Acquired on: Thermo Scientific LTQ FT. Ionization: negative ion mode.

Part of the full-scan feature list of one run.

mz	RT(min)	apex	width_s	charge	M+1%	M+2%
935.378	46.88	5.0e3	12	1	38	-
953.391	46.92	5.0e3	12	1	39	-
616.293	46.96	2.1e4	12	1	33	-
893.218	46.96	6.7e3	12	1	46	-
1017.533	47.01	9.6e3	12	1	46	-
765.313	47.01	6.5e3	12	1	25	17
524.245	47.01	5.4e3	12	-	-	-
1066.521	47.01	5.0e3	41	1	38	-
744.398	47.13	5.0e3	10	-	-	-
742.381	47.21	1.2e4	15	1	35	-
717.185	47.21	1.1e4	22	1	37	21
827.396	47.25	2.4e4	12	1	42	10
573.199	47.25	5.5e3	22	-	-	-
867.391	47.29	3.5e4	12	1	41	12
218.962	47.29	3.0e4	149	-	-	-
528.171	47.34	9.8e3	20	1	24	-
207.060	47.34	6.9e3	178	-	-	-
951.376	47.46	5.8e3	11	1	35	-
639.237	47.49	1.5e4	25	1	41	-
685.242	47.49	1.4e4	18	1	43	-
566.039	47.53	3.4e4	15	1	29	3
718.022	47.53	2.5e4	15	1	35	63
520.033	47.53	1.9e4	13	1	26	-
309.041	47.53	1.6e4	13	1	17	-
847.163	47.53	1.2e4	13	1	40	-
454.061	47.53	1.1e4	15	1	24	-
436.051	47.53	1.1e4	13	1	21	-
740.004	47.53	8.7e3	15	1	39	80
534.028	47.53	8.5e3	13	1	23	28
588.021	47.53	8.5e3	15	1	23	-
997.112	47.53	6.5e3	11	1	71	-
410.071	47.53	5.6e3	15	-	-	-
628.010	47.53	5.0e3	13	-	-	-
637.158	47.57	5.7e3	15	1	33	-
681.148	47.60	3.7e4	15	1	34	7
616.293	47.60	2.3e4	20	1	27	-
430.227	47.60	8.8e3	13	1	18	-
388.050	47.60	4.8e3	17	-	-	-
1145.693	47.67	3.5e4	652	-	-	-
953.390	47.67	1.4e4	13	1	48	16
160.957	47.67	7.7e3	94	-	-	-
855.313	47.75	1.0e4	14	1	47	23
979.444	47.75	8.9e3	12	1	44	-
1167.513	47.91	2.5e4	12	1	55	20
1121.508	47.91	1.6e4	12	1	53	21
867.391	47.91	4.8e3	12	1	45	-
472.144	47.95	1.6e4	15	1	24	-
568.073	47.95	7.3e3	335	-	-	-
727.384	47.95	6.1e3	339	-	-	-
349.106	48.08	6.4e3	338	-	-	-
1137.448	48.12	4.8e3	16	1	61	-
598.283	48.16	7.6e3	13	1	30	-
1021.306	48.21	1.4e4	18	1	52	21
528.172	48.21	1.0e4	13	1	30	-
510.147	48.21	6.3e3	13	-	-	-
462.911	48.25	4.8e3	321	1	21	-
707.353	48.30	5.3e3	10	-	-	-
639.175	48.38	8.1e3	13	1	31	-
935.380	48.38	5.3e3	13	1	45	-
953.393	48.51	2.1e4	16	1	45	13
703.321	48.51	1.1e4	16	1	37	-
1137.448	48.51	6.5e3	13	1	64	24
579.153	48.56	2.5e4	13	1	35	6
613.252	48.60	4.9e3	13	1	34	-
590.055	48.64	4.9e3	336	-	-	-
162.954	48.73	4.7e3	32	-	-	-
286.950	48.77	1.3e4	344	-	-	-
416.091	48.77	1.3e4	333	-	-	-
639.237	48.82	6.6e3	13	1	34	-
685.243	48.86	5.3e3	13	-	-	-
637.159	48.94	8.6e3	15	1	32	-
160.957	48.94	7.7e3	13	-	-	-
207.060	48.94	6.9e3	17	-	-	-
867.390	48.98	2.4e4	11	1	46	12
472.144	49.06	1.9e4	12	1	22	-
596.322	49.06	6.6e3	12	-	-	-
493.028	49.15	3.1e4	34	-	-	-
621.175	49.15	2.4e4	36	-	-	-
559.019	49.15	2.2e4	9	1	22	53
378.989	49.15	1.7e4	15	-	-	-
688.159	49.15	1.4e4	9	-	-	-
885.459	49.15	1.4e4	7	-	-	-
447.025	49.15	7.6e3	7	-	-	-
513.013	49.18	1.9e4	12	-	-	-
368.960	49.18	1.2e4	8	-	-	-
642.154	49.18	1.1e4	9	-	-	-
492.034	49.20	8.5e3	12	-	-	-
969.724	49.23	3.2e4	13	-	-	-
839.186	49.26	2.4e4	17	-	-	-
543.169	49.26	1.5e4	13	-	-	-
1360.838	49.29	4.1e4	10	-	-	-
854.181	49.29	2.6e4	18	-	-	-
834.676	49.29	2.5e4	17	-	-	-
815.305	49.29	1.5e4	12	-	-	-
1268.649	49.31	3.4e4	12	3	277	-
625.055	49.31	3.4e4	20	-	-	-
879.121	49.31	2.8e4	17	-	-	-
767.093	49.31	2.7e4	17	-	-	-
543.081	49.31	2.0e4	15	-	-	-
1062.222	49.31	2.0e4	17	-	-	-
271.074	49.31	1.9e4	13	-	-	-
271.069	49.31	1.8e4	18	-	-	-
1234.795	49.34	4.2e4	15	2	81	-
853.149	49.34	4.1e4	18	-	-	-
151.004	49.34	3.4e4	20	-	-	-
543.150	49.34	3.1e4	18	-	-	-
1109.253	49.34	2.8e4	17	-	-	-
543.088	49.34	1.6e4	15	-	-	-
815.268	49.34	1.6e4	20	-	-	-
623.056	49.37	3.2e4	23	-	-	-
548.375	49.37	3.0e4	7	-	-	-
1106.256	49.37	2.7e4	13	2	99	-
970.717	49.37	1.8e4	8	-	-	-
307.038	49.37	1.7e4	30	-	-	-
271.071	49.37	1.5e4	17	-	-	-
227.071	49.40	2.2e4	22	-	-	-
581.103	49.43	4.1e4	23	1	43	-
1037.170	49.43	2.6e4	8	-	-	-
869.121	49.43	2.5e4	20	-	-	-
859.165	49.43	2.4e4	7	-	-	-
271.067	49.43	2.3e4	22	-	-	-
1164.313	49.43	1.1e4	10	-	-	-
612.121	49.45	2.4e4	12	-	-	-
401.020	49.48	1.8e4	12	-	-	-
633.101	49.48	8.5e3	8	-	-	-
559.019	49.51	2.6e4	9	-	-	-
513.013	49.51	2.2e4	12	-	-	-
386.058	49.51	2.1e4	32	-	-	-
561.016	49.54	1.8e4	9	-	-	-
515.010	49.54	1.5e4	11	-	-	-
688.160	49.54	1.4e4	11	-	-	-
885.460	49.54	1.1e4	11	-	-	-
907.398	49.54	5.6e3	9	-	-	-
407.037	49.57	9.9e3	11	-	-	-
891.405	49.57	7.7e3	7	1	61	-
457.281	49.60	5.3e3	10	-	-	-
665.341	49.63	2.5e4	11	1	36	-
889.390	49.69	5.3e3	11	1	43	-
329.234	49.84	2.0e4	20	1	17	-
416.090	49.88	1.2e4	47	-	-	-
528.171	49.88	9.4e3	20	1	23	-
207.060	49.88	5.7e3	45	-	-	-
160.957	49.92	7.2e3	53	-	-	-
993.402	49.99	8.3e3	15	1	57	17
975.373	50.03	5.5e3	13	1	43	-
953.390	50.06	4.2e4	13	1	46	14
521.042	50.06	5.1e3	17	1	34	75
369.059	50.10	8.5e3	14	1	13	-
650.183	50.10	7.8e3	17	1	34	-
603.152	50.10	6.7e3	12	1	41	-
1146.695	50.13	2.5e4	50	-	-	-
596.321	50.13	6.1e3	16	1	37	-
472.144	50.20	1.9e4	12	1	22	-
789.321	50.20	6.9e3	12	1	37	-
727.384	50.20	5.3e3	43	-	-	-
394.108	50.23	9.5e3	51	-	-	-
568.073	50.23	6.2e3	51	-	-	-
1371.752	50.37	5.4e3	24	-	-	-
573.141	50.40	9.3e3	16	1	38	-
688.159	50.42	1.3e4	24	1	37	-
642.153	50.42	6.8e3	16	-	-	-
622.180	50.42	4.7e3	20	-	-	-
579.107	50.45	4.4e4	12	1	28	28
892.240	50.45	3.3e4	16	1	52	16
605.052	50.45	2.7e4	16	1	31	39
513.013	50.45	1.3e4	22	1	25	56
378.988	50.45	1.1e4	17	-	-	-
407.036	50.45	9.9e3	22	-	-	-
151.004	50.45	7.8e3	20	-	-	-
368.960	50.45	7.8e3	17	-	-	-
355.023	50.45	4.7e3	11	-	-	-
611.118	50.48	2.9e4	14	1	41	-
559.018	50.48	1.7e4	22	1	36	71
307.038	50.48	1.4e4	16	-	-	-
495.025	50.48	8.1e3	22	-	-	-
851.176	50.48	7.2e3	9	-	-	-
453.042	50.48	7.1e3	24	-	-	-
623.056	50.48	6.4e3	12	-	-	-
643.054	50.48	6.1e3	11	-	-	-
657.123	50.50	1.6e4	22	1	45	-
815.198	50.50	1.3e4	11	1	45	-
370.958	50.50	6.2e3	18	-	-	-
271.070	50.50	5.4e3	12	-	-	-
621.175	50.53	2.4e4	22	-	-	-
885.458	50.53	1.8e4	22	1	52	15
1101.392	50.53	8.3e3	16	-	-	-
625.054	50.53	6.3e3	14	-	-	-
1006.310	50.55	6.0e3	20	-	-	-
1372.751	50.58	7.3e3	19	-	-	-
472.144	50.63	9.3e3	16	1	34	-
1005.306	50.67	1.2e4	25	-	-	-
484.071	51.05	2.2e4	14	1	24	-
242.176	51.09	1.3e4	16	1	14	-
369.060	51.09	7.3e3	16	1	16	-
650.183	51.13	5.4e3	16	1	38	-
521.042	51.13	5.3e3	14	1	28	57
705.336	51.28	2.5e4	12	1	38	-
676.152	51.36	1.3e4	13	1	36	-
286.950	51.36	1.2e4	807	-	-	-
416.091	51.41	1.3e4	357	-	-	-
